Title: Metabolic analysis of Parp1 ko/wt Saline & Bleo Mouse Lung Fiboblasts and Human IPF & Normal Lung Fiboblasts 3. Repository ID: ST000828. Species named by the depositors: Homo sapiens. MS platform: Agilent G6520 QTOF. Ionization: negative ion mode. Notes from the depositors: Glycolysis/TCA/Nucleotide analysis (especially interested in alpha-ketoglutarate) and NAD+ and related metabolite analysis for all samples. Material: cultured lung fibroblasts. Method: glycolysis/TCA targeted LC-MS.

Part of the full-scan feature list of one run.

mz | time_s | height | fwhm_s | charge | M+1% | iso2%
290.900 | 941 | 5.1e2 | 14 | - | - | -
489.288 | 941 | 4.9e2 | 14 | - | - | -
193.049 | 941 | 4.9e2 | 9 | - | - | -
366.883 | 942 | 7.0e2 | 21 | - | - | -
116.071 | 942 | 6.2e2 | 28 | - | - | -
192.958 | 942 | 5.6e2 | 45 | - | - | -
116.969 | 944 | 9.3e2 | 11 | - | - | -
171.135 | 944 | 7.9e2 | 11 | - | - | -
130.085 | 944 | 7.7e2 | 25 | - | - | -
1063.020 | 944 | 7.2e2 | 84 | - | - | -
162.838 | 945 | 5.1e2 | 41 | - | - | -
996.282 | 946 | 7.8e2 | 15 | - | - | -
174.990 | 946 | 7.7e2 | 11 | - | - | -
161.841 | 946 | 5.9e2 | 19 | - | - | -
1007.990 | 947 | 5.8e2 | 48 | - | - | -
193.054 | 947 | 5.1e2 | 10 | - | - | -
143.106 | 948 | 9.8e2 | 44 | - | - | -
325.016 | 948 | 9.2e2 | 10 | - | - | -
311.905 | 948 | 5.1e2 | 4 | - | - | -
195.029 | 948 | 4.9e2 | 16 | - | - | -
211.931 | 949 | 6.2e2 | 36 | - | - | -
250.979 | 951 | 4.8e2 | 12 | - | - | -
121.032 | 953 | 8.3e2 | 10 | - | - | -
978.972 | 953 | 7.6e2 | 43 | - | - | -
235.180 | 954 | 6.5e2 | 23 | - | - | -
274.053 | 954 | 5.2e2 | 7 | - | - | -
194.909 | 955 | 8.9e2 | 8 | - | - | -
159.845 | 955 | 6.1e2 | 33 | - | - | -
199.170 | 955 | 5.7e2 | 14 | - | - | -
155.946 | 955 | 5.0e2 | 24 | - | - | -
284.270 | 956 | 7.6e2 | 9 | - | - | -
285.100 | 956 | 7.0e2 | 7 | - | - | -
214.912 | 956 | 5.7e2 | 16 | - | - | -
253.215 | 957 | 6.6e2 | 18 | - | - | -
269.245 | 957 | 6.2e2 | 36 | - | - | -
270.939 | 957 | 6.1e2 | 10 | - | - | -
212.926 | 958 | 5.2e2 | 8 | - | - | -
709.945 | 959 | 4.9e2 | 16 | - | - | -
227.200 | 960 | 6.9e2 | 48 | - | - | -
1080.008 | 961 | 7.2e2 | 133 | - | - | -
235.182 | 961 | 6.5e2 | 9 | - | - | -
161.840 | 961 | 6.5e2 | 47 | - | - | -
195.810 | 961 | 6.5e2 | 30 | - | - | -
268.902 | 961 | 5.5e2 | 10 | - | - | -
299.004 | 962 | 6.4e2 | 41 | - | - | -
1063.020 | 963 | 7.6e2 | 72 | - | - | -
581.955 | 963 | 6.5e2 | 28 | - | - | -
635.359 | 963 | 6.2e2 | 19 | - | - | -
489.284 | 963 | 5.5e2 | 7 | - | - | -
1177.239 | 963 | 5.1e2 | 23 | - | - | -
208.071 | 963 | 4.7e2 | 11 | - | - | -
121.028 | 965 | 5.8e2 | 6 | - | - | -
274.052 | 966 | 4.8e2 | 6 | - | - | -
693.970 | 967 | 5.7e2 | 44 | - | - | -
314.905 | 968 | 9.7e2 | 99 | - | - | -
325.017 | 968 | 8.4e2 | 22 | - | - | -
305.021 | 968 | 7.6e2 | 14 | - | - | -
909.054 | 968 | 5.6e2 | 69 | - | - | -
187.096 | 968 | 4.7e2 | 6 | - | - | -
116.072 | 968 | 4.6e2 | 22 | - | - | -
174.985 | 969 | 9.2e2 | 8 | - | - | -
171.103 | 969 | 5.6e2 | 6 | - | - | -
253.217 | 970 | 7.0e2 | 8 | - | - | -
132.992 | 970 | 5.1e2 | 25 | - | - | -
984.972 | 970 | 5.0e2 | 17 | - | - | -
192.954 | 970 | 4.9e2 | 27 | - | - | -
270.936 | 970 | 5.3e2 | 16 | - | - | -
339.024 | 970 | 5.0e2 | 9 | - | - | -
289.906 | 971 | 4.5e2 | 12 | - | - | -
287.912 | 972 | 9.0e2 | 14 | - | - | -
285.097 | 972 | 8.3e2 | 31 | - | - | -
366.885 | 972 | 7.2e2 | 42 | - | - | -
285.101 | 973 | 8.2e2 | 7 | - | - | -
940.006 | 973 | 5.7e2 | 11 | - | - | -
728.994 | 973 | 5.4e2 | 31 | - | - | -
1005.970 | 974 | 1.0e3 | 86 | - | - | -
330.920 | 974 | 9.9e2 | 10 | - | - | -
856.977 | 974 | 9.9e2 | 7 | - | - | -
305.018 | 974 | 9.4e2 | 10 | - | - | -
882.021 | 974 | 7.1e2 | 48 | - | - | -
887.986 | 974 | 4.6e2 | 12 | - | - | -
290.903 | 975 | 5.2e2 | 20 | - | - | -
311.164 | 975 | 5.1e2 | 13 | - | - | -
259.918 | 975 | 4.8e2 | 9 | - | - | -
311.909 | 976 | 6.3e2 | 26 | - | - | -
212.930 | 976 | 5.3e2 | 26 | - | - | -
214.914 | 976 | 5.2e2 | 23 | - | - | -
489.277 | 977 | 7.2e2 | 12 | - | - | -
235.181 | 977 | 5.1e2 | 11 | - | - | -
709.944 | 978 | 4.7e2 | 10 | - | - | -
588.950 | 978 | 4.6e2 | 9 | - | - | -
116.969 | 979 | 6.9e2 | 15 | - | - | -
581.952 | 980 | 9.1e2 | 11 | - | - | -
171.138 | 980 | 8.5e2 | 106 | - | - | -
272.881 | 980 | 7.3e2 | 19 | - | - | -
433.292 | 980 | 5.1e2 | 16 | - | - | -
538.959 | 980 | 5.0e2 | 14 | - | - | -
327.014 | 980 | 4.6e2 | 9 | - | - | -
897.015 | 980 | 4.4e2 | 12 | - | - | -
281.249 | 981 | 8.8e2 | 10 | - | - | -
